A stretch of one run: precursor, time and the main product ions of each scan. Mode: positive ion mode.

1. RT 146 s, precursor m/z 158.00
ions = [(78.9977,157),(97.0081,477),(106.9923,280),(125.0027,999),(139.0182,49)]

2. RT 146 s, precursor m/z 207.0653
ions = [(91.0545,45),(105.0703,92),(133.0649,59),(151.0753,47),(161.0596,71),(179.0703,999),(207.0652,327)]

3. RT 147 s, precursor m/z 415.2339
ions = [(70.0659,999),(86.0970,119),(146.0598,46),(183.1493,108),(188.0705,106),(205.0972,74),(211.1444,75),(302.1497,427),(415.2340,838)]

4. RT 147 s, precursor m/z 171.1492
ions = [(55.0551,107),(72.0451,519),(83.0862,161),(89.0715,584),(97.0081,23),(97.1018,29),(126.9558,26),(148.0187,25),(171.1492,999)]

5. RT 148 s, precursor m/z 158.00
ions = [(78.9977,142),(97.0081,478),(106.9923,275),(125.0027,999),(139.0182,46)]

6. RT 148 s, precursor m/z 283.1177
ions = [(91.0544,51),(120.0572,124),(148.0519,265),(176.0469,134),(194.0567,43),(209.0808,999),(283.1176,633)]

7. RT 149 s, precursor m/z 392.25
ions = [(69.0707,61),(71.0863,50),(86.0971,999),(149.0235,237),(150.0269,131),(199.1806,349),(227.1755,504)]

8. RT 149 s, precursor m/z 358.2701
ions = [(86.0971,999),(199.1806,444),(227.1754,475),(245.1861,68),(358.2700,97)]

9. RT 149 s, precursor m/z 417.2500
ions = [(70.0658,93),(72.0815,770),(86.0971,999),(118.0654,40),(146.0602,286),(159.0914,135),(185.1649,739),(188.0706,730),(205.0974,857),(209.0443,68),(213.1599,615),(417.2490,529)]

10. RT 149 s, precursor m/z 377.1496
ions = [(70.0659,99),(118.0655,206),(144.0809,85),(146.0602,299),(188.0705,289),(190.0863,999),(377.1499,823)]

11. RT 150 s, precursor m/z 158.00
ions = [(78.9977,156),(97.0081,494),(106.9924,270),(125.0028,999),(139.0182,47)]

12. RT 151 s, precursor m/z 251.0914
ions = [(145.0648,13),(147.0441,14),(162.0676,13),(163.0754,13),(167.0705,13),(176.0467,15),(190.0623,20),(191.0701,22),(193.0495,246),(219.0657,13),(221.0444,281),(223.0966,20),(236.0678,132),(251.0914,999)]

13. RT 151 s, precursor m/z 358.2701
ions = [(86.0971,999),(199.1805,416),(227.1752,497),(245.1863,47),(358.2707,92)]

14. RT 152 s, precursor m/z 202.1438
ions = [(71.0499,137),(86.0971,999),(132.1021,588),(156.1383,83)]

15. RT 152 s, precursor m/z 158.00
ions = [(78.9977,150),(97.0081,496),(106.9924,276),(125.0028,999),(139.0182,46)]

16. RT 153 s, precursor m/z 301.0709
ions = [(68.9979,45),(86.0971,53),(120.0447,65),(132.1020,48),(163.0754,26),(173.0597,17),(176.0469,22),(187.0758,20),(190.0631,15),(191.0703,214),(197.0600,17),(215.0704,39),(217.0493,47),(233.0808,324),(259.0613,40),(301.0709,999)]

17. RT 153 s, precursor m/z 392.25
ions = [(57.0707,94),(69.0706,40),(71.0863,138),(86.0971,999),(120.0810,72),(149.0234,742),(150.0268,383),(166.0863,43),(167.0336,126),(168.0374,49),(199.1804,287),(227.1753,433),(279.1696,74),(392.2549,127)]

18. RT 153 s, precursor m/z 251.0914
ions = [(107.0495,11),(145.0650,13),(147.0441,11),(167.0707,14),(190.0624,18),(191.0701,17),(193.0495,232),(221.0444,248),(223.0964,19),(236.0680,106),(251.0913,999)]

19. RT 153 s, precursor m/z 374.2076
ions = [(84.0450,183),(120.0446,584),(130.0500,189),(146.0600,196),(147.0767,96),(158.0601,506),(159.0677,41),(172.0758,70),(198.1279,71),(216.1384,999),(228.1383,224),(245.1648,331),(374.2076,786)]

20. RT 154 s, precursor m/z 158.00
ions = [(78.9977,156),(97.0081,475),(106.9923,280),(125.0027,999),(139.0181,45)]

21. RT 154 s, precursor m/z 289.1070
ions = [(183.0804,21),(190.0623,38),(197.0600,24),(201.0908,19),(205.0860,51),(211.0750,29),(213.0549,26),(214.0623,18),(225.0910,19),(228.0780,64),(229.0861,53),(243.1016,106),(247.0964,416),(256.0728,59),(271.0965,315),(289.1070,999)]

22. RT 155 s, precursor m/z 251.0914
ions = [(107.0493,9),(135.0804,9),(145.0648,11),(147.0441,9),(148.0518,9),(161.0598,9),(162.0672,9),(163.0754,12),(167.0704,12),(190.0625,33),(191.0701,22),(193.0495,194),(218.0578,10),(219.0651,26),(221.0443,212),(223.0968,19),(236.0679,110),(251.0913,999)]

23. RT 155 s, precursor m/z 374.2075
ions = [(70.0657,45),(84.0450,248),(106.0654,44),(120.0446,608),(130.0500,198),(130.0651,42),(146.0602,205),(147.0763,86),(158.0600,524),(159.0675,40),(172.0756,57),(198.1285,85),(216.1383,999),(228.1381,231),(245.1647,369),(277.1184,48),(374.2073,870)]

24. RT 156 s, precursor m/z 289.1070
ions = [(183.0805,17),(190.0624,33),(197.0599,22),(205.0865,58),(211.0751,24),(213.0546,24),(214.0626,19),(228.0781,59),(229.0857,44),(243.1016,104),(247.0963,398),(256.0724,40),(271.0962,266),(289.1068,999)]

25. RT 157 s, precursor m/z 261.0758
ions = [(68.9979,23),(86.0971,26),(120.0810,42),(159.0440,31),(200.0470,73),(203.0332,21),(215.0702,205),(233.0808,444),(246.0526,24),(261.0757,999)]

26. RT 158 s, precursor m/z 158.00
ions = [(78.9977,150),(97.0081,460),(106.9923,281),(125.0027,999),(139.0182,49)]

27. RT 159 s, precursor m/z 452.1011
ions = [(149.0234,100),(151.0390,230),(208.9903,71),(213.0216,53),(223.0059,65),(250.0168,616),(296.0223,999),(302.0692,73),(452.1010,379)]

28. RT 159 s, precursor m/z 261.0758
ions = [(65.9513,42),(120.0809,21),(159.0441,21),(200.0471,49),(215.0703,170),(233.0807,357),(246.0524,82),(261.0757,999)]

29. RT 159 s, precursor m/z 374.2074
ions = [(84.0450,162),(86.0607,155),(120.0447,86),(130.0502,68),(133.0523,95),(144.0447,75),(146.0600,165),(158.0602,137),(159.0679,311),(160.0741,160),(172.0760,52),(176.0943,380),(177.1030,82),(216.1383,220),(228.1387,185),(245.1649,303),(305.1371,603),(374.2085,999)]

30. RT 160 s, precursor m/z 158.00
ions = [(78.9977,159),(97.0081,487),(106.9924,275),(125.0027,999),(139.0183,51)]

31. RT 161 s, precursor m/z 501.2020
ions = [(91.0549,57),(103.0545,50),(105.0702,27),(107.0496,47),(119.0495,32),(120.0810,37),(121.0649,39),(146.0600,116),(162.0548,82),(190.0863,573),(501.2021,999)]

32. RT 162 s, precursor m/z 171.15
ions = [(53.9399,26),(55.0551,111),(69.0706,62),(72.0452,493),(83.0863,176),(89.0716,559),(97.0081,47),(126.9555,41),(130.0080,26),(144.9659,44),(148.0184,76),(171.1493,999)]

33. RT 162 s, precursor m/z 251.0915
ions = [(120.0573,13),(147.0441,22),(148.0519,20),(161.0600,19),(162.0678,12),(165.0545,11),(176.0471,37),(177.0546,17),(179.0340,12),(190.0625,33),(191.0702,27),(193.0496,201),(207.0652,32),(218.0575,28),(219.0649,19),(221.0445,227),(236.0680,125),(251.0915,999)]

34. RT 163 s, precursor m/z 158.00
ions = [(78.9977,148),(97.0081,501),(106.9924,281),(125.0027,999),(139.0182,55)]

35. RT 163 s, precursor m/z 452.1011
ions = [(149.0235,112),(151.0390,245),(208.9901,65),(213.0220,50),(223.0058,67),(250.0168,614),(296.0224,999),(302.0699,72),(452.1008,355)]

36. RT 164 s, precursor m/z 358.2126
ions = [(69.0707,100),(84.0451,87),(144.0809,999),(156.0810,59),(161.1074,65),(182.0966,58),(212.1435,605),(227.1178,64),(229.1702,56),(273.1238,53),(290.1498,131),(358.2127,741)]

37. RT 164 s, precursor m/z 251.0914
ions = [(91.0549,15),(119.0494,10),(147.0443,18),(148.0519,10),(161.0603,20),(162.0674,14),(176.0473,28),(177.0549,15),(190.0625,27),(191.0708,23),(193.0498,161),(207.0654,23),(208.0372,13),(218.0579,26),(219.0657,22),(221.0446,192),(236.0681,118),(251.0916,999)]

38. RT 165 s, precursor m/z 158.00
ions = [(78.9978,148),(97.0082,470),(106.9924,270),(125.0028,999),(139.0183,49)]

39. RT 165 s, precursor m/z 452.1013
ions = [(66.0784,61),(149.0237,84),(151.0391,251),(208.9909,93),(213.0215,64),(223.0054,64),(250.0169,627),(296.0225,999),(302.0695,82),(452.1013,326)]

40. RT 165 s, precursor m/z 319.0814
ions = [(125.0600,176),(151.0390,157),(153.0184,347),(195.0290,999),(283.0966,103)]

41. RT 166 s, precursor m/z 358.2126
ions = [(69.0707,96),(84.0450,71),(144.0809,999),(161.1076,65),(182.0965,51),(212.1435,629),(227.1182,73),(229.1702,58),(273.1230,59),(290.1501,137),(358.2128,905)]

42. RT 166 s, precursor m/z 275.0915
ions = [(183.0803,24),(187.0754,39),(191.0700,130),(211.0745,46),(214.0630,24),(215.0702,37),(229.0862,98),(233.0808,460),(239.0697,32),(242.0570,27),(257.0808,333),(275.0913,999)]

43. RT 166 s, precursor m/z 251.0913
ions = [(91.0548,9),(119.0494,9),(145.0648,10),(147.0437,8),(148.0514,19),(161.0591,18),(176.0469,35),(190.0626,30),(191.0706,20),(193.0498,182),(207.0651,20),(208.0367,21),(218.0573,21),(219.0650,30),(221.0445,192),(223.0596,26),(236.0679,133),(251.0915,999)]

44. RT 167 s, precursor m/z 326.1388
ions = [(268.0968,38),(279.0894,15),(280.0968,29),(294.1125,179),(296.0918,101),(310.1075,53),(311.1153,13),(326.1388,999)]

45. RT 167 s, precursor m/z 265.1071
ions = [(127.0390,50),(145.0649,10),(147.0439,8),(161.0600,38),(175.0755,34),(189.0549,22),(190.0624,18),(191.0701,19),(203.0702,26),(204.0775,20),(205.0865,33),(207.0653,132),(221.0812,16),(232.0732,33),(233.0811,25),(235.0604,105),(250.0847,46),(265.1071,999)]

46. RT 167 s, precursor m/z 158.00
ions = [(78.9977,147),(97.0082,490),(106.9924,275),(125.0028,999),(139.0184,44)]

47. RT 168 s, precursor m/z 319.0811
ions = [(66.9378,65),(125.0600,242),(151.0392,230),(153.0183,683),(178.0610,124),(195.0289,999),(255.0260,63),(273.1346,139)]

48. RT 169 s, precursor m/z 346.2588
ions = [(86.0970,999),(132.1020,730),(346.2588,584)]

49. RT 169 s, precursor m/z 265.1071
ions = [(147.0441,16),(163.0753,17),(175.0391,16),(175.0754,37),(189.0542,20),(190.0627,16),(191.0701,45),(193.0496,17),(204.0785,17),(205.0856,18),(206.0938,30),(207.0651,162),(218.0574,16),(233.0808,45),(235.0600,134),(237.1128,17),(250.0825,29),(265.1070,999)]

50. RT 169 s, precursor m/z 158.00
ions = [(78.9977,166),(97.0081,476),(106.9924,275),(125.0027,999),(139.0182,53)]

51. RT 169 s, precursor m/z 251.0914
ions = [(59.0500,15),(91.0549,13),(147.0443,12),(148.0515,9),(161.0598,11),(176.0464,34),(190.0628,16),(191.0700,28),(193.0493,199),(194.0581,12),(201.0553,29),(218.0569,18),(219.0650,101),(221.0442,234),(223.0603,10),(236.0677,117),(251.0914,999)]

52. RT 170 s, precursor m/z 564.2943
ions = [(67.0549,65),(70.0658,125),(79.0546,73),(86.0970,40),(91.0549,53),(142.0264,256),(190.0857,58),(421.2139,48),(546.2831,999)]

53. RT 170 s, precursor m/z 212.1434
ions = [(69.0705,27),(95.0860,19),(99.0681,12),(120.0811,22),(129.0700,76),(130.0653,61),(144.0808,49),(155.0728,18),(156.0809,210),(157.0886,60),(168.0808,116),(169.0887,137),(170.0963,192),(182.0964,73),(183.1047,68),(196.1119,10),(197.1205,31),(212.1434,999)]

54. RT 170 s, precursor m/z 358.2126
ions = [(69.0707,104),(84.0449,78),(86.0969,51),(144.0808,999),(156.0806,54),(161.1072,51),(182.0965,79),(212.1434,584),(227.1181,77),(229.1696,78),(273.1239,52),(290.1496,121),(358.2124,859)]

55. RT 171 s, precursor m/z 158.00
ions = [(78.9977,153),(97.0081,505),(106.9923,283),(125.0027,999),(139.0182,57)]

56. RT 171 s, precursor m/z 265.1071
ions = [(147.0445,11),(161.0598,34),(175.0754,16),(189.0540,15),(191.0702,38),(203.0704,15),(204.0790,15),(205.0861,16),(206.0937,12),(207.0652,128),(224.0626,15),(226.0435,38),(232.0732,35),(233.0813,39),(235.0603,127),(237.0759,14),(250.0835,40),(265.1071,999)]

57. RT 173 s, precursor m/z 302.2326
ions = [(86.0971,999),(132.1020,909),(302.2326,400)]

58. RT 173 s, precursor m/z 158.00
ions = [(78.9977,152),(97.0081,501),(106.9924,273),(125.0028,999),(139.0181,51)]

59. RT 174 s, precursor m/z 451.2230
ions = [(69.0705,36),(120.0809,84),(190.0863,566),(340.9748,29),(368.9688,216),(428.0060,46),(451.2229,999)]

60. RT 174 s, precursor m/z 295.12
ions = [(120.0811,101),(135.0444,167),(149.0598,101),(177.0548,447),(179.0343,103),(191.0340,230),(203.1070,326),(205.0499,263),(207.0650,287),(213.0914,116),(215.1070,195),(225.0435,236),(231.1016,551),(233.0807,206),(235.0602,675),(259.0966,999),(277.1071,598),(295.1169,99)]

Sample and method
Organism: Penicillium glabrum
MS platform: Q Exactive Plus
Preparation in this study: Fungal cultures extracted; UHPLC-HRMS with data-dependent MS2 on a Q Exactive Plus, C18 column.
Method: UHPLC-HRMS ddMS2 C18 Q Exactive Plus
Title: environmental fungi dataset 01
Accession: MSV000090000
